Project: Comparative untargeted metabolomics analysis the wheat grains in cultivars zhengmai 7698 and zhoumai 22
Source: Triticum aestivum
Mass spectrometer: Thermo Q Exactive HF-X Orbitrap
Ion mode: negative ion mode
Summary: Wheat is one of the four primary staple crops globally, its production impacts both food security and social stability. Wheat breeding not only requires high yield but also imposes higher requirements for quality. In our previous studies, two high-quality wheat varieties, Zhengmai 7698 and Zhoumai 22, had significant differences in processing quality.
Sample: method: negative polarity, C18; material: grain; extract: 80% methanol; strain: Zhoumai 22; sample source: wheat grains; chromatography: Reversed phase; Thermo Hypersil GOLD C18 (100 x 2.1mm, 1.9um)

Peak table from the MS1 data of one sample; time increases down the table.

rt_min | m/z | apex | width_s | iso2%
1.16 | 276.954 | 5.1e6 | 5 | -
1.16 | 422.887 | 4.9e6 | 5 | -
1.16 | 309.904 | 3.3e6 | 5 | -
1.16 | 423.885 | 2.7e6 | 5 | 16
1.16 | 535.869 | 2.4e6 | 3 | -
1.16 | 192.928 | 2.3e6 | 7 | -
1.16 | 378.907 | 2.2e6 | 5 | 27
1.16 | 426.932 | 2.2e6 | 5 | -
1.16 | 149.936 | 2.1e6 | 6 | -
1.16 | 536.868 | 2.1e6 | 4 | -
1.16 | 534.870 | 1.8e6 | 5 | -
1.16 | 507.874 | 1.8e6 | 4 | -
1.16 | 614.900 | 1.8e6 | 3 | -
1.16 | 587.907 | 1.7e6 | 3 | -
1.16 | 278.915 | 1.6e6 | 5 | -
1.17 | 297.878 | 3.7e6 | 6 | -
1.17 | 437.865 | 1.9e6 | 3 | -
1.17 | 303.912 | 1.5e6 | 5 | -
1.17 | 532.873 | 1.3e6 | 3 | -
1.17 | 323.885 | 1.3e6 | 5 | -
1.18 | 418.891 | 3.8e6 | 4 | -
1.18 | 470.903 | 3.1e6 | 5 | 47
1.19 | 178.977 | 8.5e6 | 2 | -
1.19 | 206.972 | 6.6e6 | 4 | -
1.19 | 356.921 | 5.9e6 | 2 | -
1.19 | 259.079 | 5.7e6 | 3 | 15
1.19 | 424.908 | 4.9e6 | 2 | -
1.19 | 146.960 | 3.6e6 | 5 | -
1.19 | 180.973 | 3.4e6 | 4 | -
1.19 | 373.059 | 3.3e6 | 2 | -
1.19 | 158.985 | 2.8e6 | 7 | -
1.19 | 158.970 | 2.7e6 | 7 | -
1.19 | 508.871 | 2.4e6 | 5 | -
1.19 | 294.880 | 2.1e6 | 2 | -
1.19 | 180.899 | 2.0e6 | 2 | -
1.19 | 486.878 | 2.0e6 | 2 | -
1.19 | 538.889 | 1.8e6 | 2 | -
1.19 | 276.914 | 1.6e6 | 2 | -
1.19 | 158.989 | 1.5e6 | 5 | -
1.20 | 310.928 | 6.8e6 | 2 | -
1.20 | 524.844 | 6.5e6 | 3 | 51
1.20 | 146.938 | 3.8e6 | 3 | -
1.20 | 258.917 | 2.9e6 | 3 | -
1.20 | 443.881 | 2.0e6 | 2 | -
1.20 | 399.046 | 1.8e6 | 2 | -
1.21 | 494.825 | 8.4e6 | 2 | -
1.21 | 662.748 | 7.5e6 | 2 | -
1.21 | 578.786 | 7.4e6 | 3 | -
1.21 | 664.746 | 4.5e6 | 2 | -
1.21 | 442.813 | 4.2e6 | 2 | -
1.21 | 580.784 | 4.2e6 | 2 | -
1.21 | 496.822 | 4.0e6 | 4 | -
1.21 | 426.840 | 3.3e6 | 2 | -
1.21 | 445.811 | 3.1e6 | 2 | -
1.21 | 358.851 | 2.8e6 | 3 | -
1.21 | 145.097 | 2.6e6 | 3 | -
1.21 | 478.850 | 2.6e6 | 2 | -
1.21 | 342.879 | 2.4e6 | 2 | -
1.21 | 730.736 | 2.4e6 | 2 | -
1.21 | 361.850 | 2.3e6 | 3 | -
1.21 | 562.812 | 2.2e6 | 2 | -
1.21 | 444.812 | 1.9e6 | 2 | -
1.21 | 414.858 | 1.7e6 | 3 | -
1.21 | 510.802 | 1.6e6 | 2 | -
1.21 | 594.764 | 1.3e6 | 2 | -
1.22 | 746.709 | 5.4e6 | 2 | 65
1.22 | 830.671 | 4.0e6 | 2 | -
1.22 | 832.669 | 3.1e6 | 2 | -
1.22 | 914.632 | 2.2e6 | 2 | -
1.22 | 916.632 | 2.2e6 | 2 | -
1.22 | 600.780 | 1.7e6 | 3 | -
1.22 | 516.819 | 1.7e6 | 3 | -
1.22 | 282.906 | 1.6e6 | 3 | -
1.22 | 684.742 | 1.6e6 | 3 | -
1.22 | 348.896 | 1.3e6 | 3 | -
1.22 | 868.639 | 8.2e6 | 2 | 69
1.22 | 1054.534 | 7.4e6 | 2 | -
1.22 | 1052.535 | 7.0e6 | 2 | -
1.22 | 952.601 | 5.7e6 | 2 | -
1.22 | 804.648 | 5.5e6 | 2 | -
1.22 | 888.610 | 5.1e6 | 2 | -
1.22 | 1138.494 | 5.0e6 | 2 | -
1.22 | 618.753 | 5.0e6 | 3 | -
1.22 | 534.791 | 4.6e6 | 3 | -
1.22 | 1136.495 | 4.6e6 | 2 | -
1.22 | 636.725 | 4.5e6 | 2 | -
1.22 | 720.687 | 4.5e6 | 2 | -
1.22 | 843.631 | 4.4e6 | 2 | -
1.22 | 954.599 | 4.1e6 | 2 | -
1.22 | 552.763 | 3.6e6 | 3 | -
1.22 | 450.829 | 3.5e6 | 3 | -
1.22 | 1036.562 | 3.3e6 | 2 | -
1.22 | 1056.532 | 3.1e6 | 2 | -
1.22 | 1038.560 | 3.1e6 | 2 | -
1.22 | 1222.455 | 3.1e6 | 2 | -
1.22 | 196.946 | 2.9e6 | 4 | -
1.22 | 793.664 | 2.8e6 | 2 | -
1.22 | 468.801 | 2.8e6 | 2 | -
1.22 | 842.632 | 2.7e6 | 2 | -
1.22 | 384.840 | 2.5e6 | 3 | -
1.22 | 1122.521 | 2.3e6 | 2 | -
1.22 | 1220.455 | 2.3e6 | 2 | -
1.22 | 1120.522 | 2.2e6 | 2 | -
1.22 | 760.670 | 2.2e6 | 2 | -
1.22 | 792.664 | 2.0e6 | 2 | -
1.22 | 836.644 | 1.9e6 | 2 | -
1.22 | 768.704 | 1.7e6 | 3 | -
1.22 | 852.665 | 1.5e6 | 3 | -
1.23 | 508.950 | 3.9e6 | 2 | -
1.23 | 424.989 | 3.3e6 | 2 | -
1.23 | 592.912 | 2.9e6 | 2 | -
1.23 | 676.874 | 2.9e6 | 2 | -
1.23 | 192.018 | 1.6e6 | 3 | -
1.23 | 238.023 | 1.5e6 | 3 | -
1.24 | 540.736 | 9.8e6 | 2 | -
1.24 | 708.659 | 9.3e6 | 2 | -
1.24 | 706.661 | 9.3e6 | 2 | -
1.24 | 624.698 | 9.0e6 | 2 | -
1.24 | 790.623 | 7.9e6 | 2 | -
1.24 | 456.774 | 7.6e6 | 2 | -
1.24 | 792.621 | 7.4e6 | 2 | -
1.24 | 257.066 | 7.4e6 | 3 | -
1.24 | 382.931 | 4.1e6 | 2 | -
1.24 | 555.038 | 3.3e6 | 2 | -
1.24 | 302.848 | 2.8e6 | 2 | -
1.24 | 522.765 | 2.8e6 | 2 | -
1.24 | 341.028 | 2.2e6 | 2 | -
1.24 | 608.724 | 1.8e6 | 3 | -
1.25 | 288.851 | 9.2e6 | 2 | -
1.25 | 108.901 | 8.1e6 | 2 | -
1.25 | 120.927 | 7.6e6 | 3 | -
1.25 | 180.930 | 5.5e6 | 2 | -
1.25 | 438.803 | 2.3e6 | 2 | -
1.25 | 463.045 | 2.3e6 | 2 | -
1.26 | 247.037 | 6.1e6 | 3 | -
1.26 | 461.048 | 5.9e6 | 2 | -
1.26 | 268.793 | 4.4e6 | 2 | -
1.26 | 301.056 | 4.0e6 | 3 | -
1.26 | 249.034 | 2.3e6 | 3 | -
1.26 | 156.077 | 1.4e6 | 5 | -
1.27 | 336.692 | 9.1e6 | 3 | -
1.27 | 473.163 | 9.1e6 | 3 | -
1.27 | 354.841 | 6.6e6 | 4 | -
1.27 | 482.560 | 6.2e6 | 2 | -
1.27 | 408.627 | 5.5e6 | 2 | -
1.27 | 428.774 | 5.2e6 | 3 | -
1.27 | 502.707 | 4.4e6 | 3 | -
1.27 | 556.492 | 4.3e6 | 2 | -
1.27 | 480.562 | 4.1e6 | 2 | -
1.27 | 189.004 | 4.0e6 | 3 | -
1.27 | 484.557 | 3.9e6 | 2 | -
1.27 | 504.704 | 3.7e6 | 3 | -
1.27 | 426.777 | 3.4e6 | 3 | -
1.27 | 430.771 | 3.2e6 | 3 | -
1.27 | 558.490 | 3.1e6 | 2 | -
1.27 | 356.839 | 3.0e6 | 3 | -
1.27 | 578.637 | 3.0e6 | 2 | -
1.27 | 410.624 | 2.9e6 | 2 | -
1.27 | 554.495 | 2.8e6 | 2 | -
1.27 | 576.639 | 2.8e6 | 2 | -
1.27 | 630.425 | 2.7e6 | 1 | -
1.27 | 506.586 | 2.7e6 | 2 | -
1.27 | 209.081 | 2.6e6 | 4 | -
1.27 | 500.709 | 2.6e6 | 2 | -
1.27 | 434.651 | 2.4e6 | 2 | -
1.27 | 508.583 | 2.2e6 | 2 | -
1.27 | 430.656 | 2.1e6 | 2 | -
1.27 | 404.633 | 2.1e6 | 2 | -
1.27 | 320.970 | 1.8e6 | 4 | -
1.27 | 478.565 | 1.7e6 | 2 | -
1.27 | 546.557 | 1.6e6 | 2 | -
1.27 | 311.110 | 1.6e6 | 3 | -
1.27 | 358.721 | 1.5e6 | 2 | -
1.27 | 467.714 | 1.5e6 | 2 | -
1.27 | 580.519 | 1.4e6 | 2 | -
1.27 | 396.899 | 1.4e6 | 2 | -
1.27 | 322.967 | 1.3e6 | 3 | -
1.27 | 191.001 | 1.3e6 | 3 | -
1.28 | 524.951 | 8.7e6 | 2 | -
1.28 | 112.895 | 8.6e6 | 4 | -
1.28 | 256.767 | 7.9e6 | 3 | -
1.28 | 394.697 | 7.6e6 | 2 | -
1.28 | 167.022 | 7.3e6 | 3 | -
1.28 | 260.762 | 7.1e6 | 3 | -
1.28 | 318.767 | 6.9e6 | 3 | -
1.28 | 278.911 | 6.3e6 | 3 | -
1.28 | 184.831 | 5.7e6 | 3 | -
1.28 | 396.694 | 5.6e6 | 2 | -
1.28 | 352.844 | 5.4e6 | 3 | -
1.28 | 406.630 | 5.2e6 | 2 | -
1.28 | 392.700 | 5.0e6 | 2 | -
1.28 | 182.834 | 5.0e6 | 2 | -
1.28 | 468.630 | 4.9e6 | 2 | -
1.28 | 600.881 | 4.6e6 | 2 | -
1.28 | 316.723 | 3.7e6 | 2 | -
1.28 | 598.884 | 3.7e6 | 2 | -
1.28 | 470.627 | 3.6e6 | 2 | -
1.28 | 432.654 | 3.2e6 | 3 | -
1.28 | 602.879 | 3.2e6 | 2 | -
1.28 | 674.814 | 2.9e6 | 2 | -
1.28 | 194.067 | 2.8e6 | 4 | -
1.28 | 490.775 | 2.7e6 | 2 | -
1.28 | 318.720 | 2.6e6 | 2 | -
1.28 | 317.851 | 2.4e6 | 3 | -
1.28 | 676.811 | 2.4e6 | 2 | -
1.28 | 662.882 | 2.4e6 | 2 | -
1.28 | 414.845 | 2.3e6 | 2 | -
1.28 | 186.828 | 2.3e6 | 2 | -
1.28 | 488.777 | 2.2e6 | 2 | -
1.28 | 466.633 | 2.2e6 | 2 | -
1.28 | 338.689 | 2.2e6 | 2 | -
1.28 | 262.759 | 2.2e6 | 2 | -
1.28 | 393.781 | 2.2e6 | 2 | -
1.28 | 319.849 | 2.1e6 | 2 | -
1.28 | 542.563 | 2.1e6 | 2 | -
1.28 | 582.516 | 2.1e6 | 2 | -
1.28 | 544.560 | 1.9e6 | 2 | -
1.28 | 314.726 | 1.9e6 | 2 | -
1.28 | 391.784 | 1.9e6 | 2 | -
1.28 | 748.747 | 1.8e6 | 2 | -
1.28 | 245.033 | 1.7e6 | 4 | -
1.28 | 398.692 | 1.7e6 | 2 | -
1.28 | 672.817 | 1.5e6 | 2 | -
1.28 | 472.625 | 1.5e6 | 2 | -
1.28 | 356.724 | 1.5e6 | 2 | -
1.28 | 618.493 | 1.4e6 | 2 | -
1.28 | 453.785 | 1.3e6 | 2 | -
1.28 | 564.708 | 1.3e6 | 2 | -
1.29 | 320.765 | 7.6e6 | 2 | -
1.29 | 158.846 | 6.0e6 | 3 | -
1.29 | 134.894 | 5.4e6 | 2 | -
1.29 | 243.919 | 5.3e6 | 4 | -
1.29 | 205.962 | 5.2e6 | 3 | -
1.29 | 266.979 | 4.9e6 | 3 | -
1.29 | 455.013 | 4.5e6 | 4 | -
1.29 | 244.835 | 4.3e6 | 3 | -
1.29 | 586.952 | 3.9e6 | 3 | -
1.29 | 322.762 | 3.5e6 | 3 | -
1.29 | 246.832 | 3.4e6 | 3 | -
1.29 | 134.864 | 3.0e6 | 3 | -
1.29 | 588.949 | 2.9e6 | 3 | -
1.29 | 456.698 | 2.7e6 | 2 | -
1.29 | 380.768 | 2.7e6 | 3 | -
1.29 | 169.019 | 2.7e6 | 3 | -
1.29 | 306.835 | 2.7e6 | 3 | -
1.29 | 382.765 | 2.6e6 | 3 | -
1.29 | 287.981 | 2.5e6 | 4 | -
1.29 | 267.963 | 2.4e6 | 3 | -
1.29 | 169.985 | 2.3e6 | 4 | -
1.29 | 416.842 | 2.1e6 | 2 | -
1.29 | 245.916 | 2.1e6 | 4 | -
1.29 | 660.885 | 1.8e6 | 2 | -
1.29 | 379.852 | 1.8e6 | 2 | -
1.29 | 136.891 | 1.8e6 | 2 | -
1.29 | 376.952 | 1.3e6 | 2 | -
1.29 | 340.912 | 1.3e6 | 2 | -
1.29 | 648.952 | 1.3e6 | 2 | -
1.30 | 513.019 | 7.3e6 | 4 | 44
1.30 | 132.867 | 4.4e6 | 3 | -
1.30 | 127.050 | 2.9e6 | 3 | -
1.30 | 218.994 | 2.4e6 | 3 | -
1.30 | 513.870 | 2.3e6 | 2 | -
1.30 | 207.960 | 2.2e6 | 3 | -
1.30 | 577.868 | 2.1e6 | 2 | -
1.30 | 279.067 | 2.0e6 | 4 | -
1.30 | 155.865 | 1.7e6 | 2 | -
1.30 | 305.919 | 1.5e6 | 2 | -
1.30 | 136.862 | 1.5e6 | 3 | -
1.30 | 495.008 | 1.4e6 | 3 | -
1.30 | 218.035 | 7.3e6 | 4 | -
1.30 | 132.945 | 6.7e6 | 4 | -
1.30 | 277.069 | 5.8e6 | 4 | -
1.30 | 193.815 | 4.8e6 | 3 | -
1.30 | 439.937 | 3.7e6 | 3 | -
1.30 | 441.935 | 3.7e6 | 3 | -
1.30 | 515.867 | 3.6e6 | 2 | -
1.30 | 708.121 | 2.7e6 | 2 | -
1.30 | 501.938 | 2.6e6 | 3 | -
1.30 | 503.935 | 2.6e6 | 2 | -
1.30 | 318.976 | 2.6e6 | 3 | -
1.30 | 134.942 | 2.5e6 | 4 | -
1.30 | 575.019 | 1.9e6 | 3 | -
1.30 | 517.864 | 1.9e6 | 2 | -
1.30 | 162.040 | 1.8e6 | 4 | -
1.30 | 710.119 | 1.6e6 | 2 | -
1.30 | 443.932 | 1.6e6 | 2 | -
1.30 | 575.871 | 1.5e6 | 2 | -
1.30 | 197.022 | 1.4e6 | 4 | -
1.31 | 201.801 | 9.5e6 | 3 | -
1.31 | 232.902 | 8.6e6 | 3 | -
1.31 | 219.978 | 5.7e6 | 2 | -
1.31 | 129.018 | 5.6e6 | 2 | -
1.31 | 366.005 | 5.3e6 | 3 | -
1.31 | 257.934 | 5.2e6 | 2 | -
1.31 | 174.045 | 4.7e6 | 2 | -
1.31 | 271.104 | 4.7e6 | 5 | -
1.31 | 184.001 | 4.4e6 | 2 | -
1.31 | 300.049 | 4.1e6 | 4 | -
1.31 | 247.059 | 3.7e6 | 3 | -
1.31 | 368.002 | 3.7e6 | 2 | -
1.31 | 261.038 | 3.4e6 | 4 | -
1.31 | 268.984 | 3.4e6 | 2 | -
1.31 | 428.005 | 3.2e6 | 2 | -
1.31 | 281.978 | 2.9e6 | 2 | -
1.31 | 154.927 | 2.9e6 | 4 | -
1.31 | 319.934 | 2.9e6 | 2 | -
1.31 | 389.133 | 2.6e6 | 2 | -
1.31 | 220.032 | 2.4e6 | 3 | -
1.31 | 255.072 | 2.2e6 | 4 | -
1.31 | 246.986 | 2.1e6 | 2 | -
1.31 | 259.932 | 2.0e6 | 2 | -
1.31 | 316.012 | 2.0e6 | 2 | -
1.31 | 313.125 | 2.0e6 | 2 | -
1.31 | 269.088 | 1.8e6 | 4 | -
1.31 | 140.011 | 1.7e6 | 4 | -
1.31 | 623.106 | 1.6e6 | 3 | -
1.31 | 236.046 | 1.6e6 | 2 | -
1.31 | 330.984 | 1.4e6 | 2 | -
1.31 | 368.835 | 1.4e6 | 2 | -
1.31 | 259.013 | 1.3e6 | 4 | -
1.32 | 124.006 | 7.3e6 | 4 | -
1.32 | 355.088 | 6.5e6 | 4 | -
1.32 | 171.006 | 5.5e6 | 4 | -
1.32 | 124.990 | 3.9e6 | 3 | -
1.32 | 367.065 | 3.8e6 | 2 | -
1.32 | 293.099 | 3.7e6 | 4 | -
1.32 | 279.049 | 3.7e6 | 2 | -
1.32 | 176.935 | 3.6e6 | 2 | -
1.32 | 118.050 | 3.4e6 | 4 | -
1.32 | 110.984 | 3.4e6 | 3 | -
1.32 | 231.027 | 3.4e6 | 4 | -
1.32 | 211.082 | 3.2e6 | 3 | -
1.32 | 176.042 | 3.1e6 | 2 | -
1.32 | 283.067 | 3.0e6 | 4 | -
1.32 | 273.038 | 2.9e6 | 5 | -
1.32 | 280.036 | 2.6e6 | 2 | -
1.32 | 381.099 | 2.6e6 | 2 | -
1.32 | 221.975 | 2.3e6 | 2 | -
1.32 | 244.067 | 2.1e6 | 2 | -
1.32 | 266.088 | 1.9e6 | 4 | -
1.32 | 241.012 | 1.6e6 | 4 | -
1.32 | 325.078 | 1.6e6 | 2 | -
1.33 | 175.046 | 9.2e6 | 2 | -
1.33 | 168.980 | 8.7e6 | 3 | -
1.33 | 225.061 | 8.7e6 | 5 | -
1.33 | 218.026 | 7.9e6 | 2 | -
1.33 | 271.049 | 7.7e6 | 2 | -
1.33 | 219.098 | 7.5e6 | 2 | -
1.33 | 154.044 | 7.4e6 | 2 | -
1.33 | 280.026 | 6.0e6 | 2 | -
1.33 | 319.091 | 5.1e6 | 2 | -
1.33 | 307.115 | 4.8e6 | 2 | -
1.33 | 177.040 | 3.9e6 | 17 | -
1.33 | 250.093 | 3.3e6 | 2 | -
1.33 | 220.022 | 3.1e6 | 2 | -
1.33 | 259.022 | 2.9e6 | 3 | -
1.33 | 176.056 | 2.8e6 | 2 | -
1.33 | 338.066 | 2.6e6 | 2 | -
1.33 | 347.119 | 2.5e6 | 2 | -
1.33 | 277.033 | 2.0e6 | 2 | -
1.33 | 203.067 | 1.8e6 | 3 | -
1.33 | 105.018 | 1.8e6 | 7 | -
1.33 | 228.064 | 1.7e6 | 4 | -
1.33 | 182.996 | 1.5e6 | 2 | -
1.33 | 260.089 | 1.4e6 | 2 | -
1.34 | 221.066 | 9.0e6 | 14 | -
1.34 | 495.112 | 6.9e6 | 5 | -
1.34 | 606.074 | 5.8e6 | 2 | -
1.34 | 227.077 | 3.9e6 | 6 | -
1.34 | 114.030 | 3.8e6 | 6 | -
1.34 | 256.059 | 3.7e6 | 2 | -
1.34 | 556.165 | 3.6e6 | 2 | -
1.34 | 494.165 | 2.8e6 | 2 | -
1.34 | 343.125 | 2.4e6 | 4 | -
1.34 | 560.150 | 2.3e6 | 4 | -
1.34 | 228.054 | 2.1e6 | 2 | -
1.35 | 162.076 | 9.1e6 | 3 | -
1.35 | 679.216 | 7.7e6 | 9 | -
1.35 | 656.218 | 7.3e6 | 2 | -
1.35 | 1115.413 | 6.0e6 | 2 | -
1.35 | 415.146 | 6.0e6 | 11 | -
1.35 | 453.101 | 5.0e6 | 4 | -
1.35 | 474.147 | 4.9e6 | 3 | -
1.35 | 517.164 | 4.9e6 | 3 | -
1.35 | 349.091 | 4.9e6 | 3 | -
1.35 | 587.159 | 4.8e6 | 2 | -
1.35 | 699.220 | 4.3e6 | 7 | -
1.35 | 581.194 | 3.2e6 | 6 | -
1.35 | 749.212 | 2.2e6 | 9 | -
1.35 | 308.099 | 2.2e6 | 3 | -
1.36 | 669.210 | 9.5e6 | 9 | -
1.36 | 537.168 | 9.3e6 | 3 | -
1.36 | 473.163 | 8.5e6 | 5 | -
1.36 | 998.334 | 6.7e6 | 3 | 47
1.36 | 1160.385 | 5.6e6 | 7 | -
1.36 | 539.359 | 4.5e6 | 6 | -
1.36 | 499.153 | 4.4e6 | 3 | -
1.36 | 864.248 | 4.2e6 | 10 | -
1.36 | 657.165 | 4.2e6 | 9 | -
1.36 | 437.096 | 3.9e6 | 3 | -
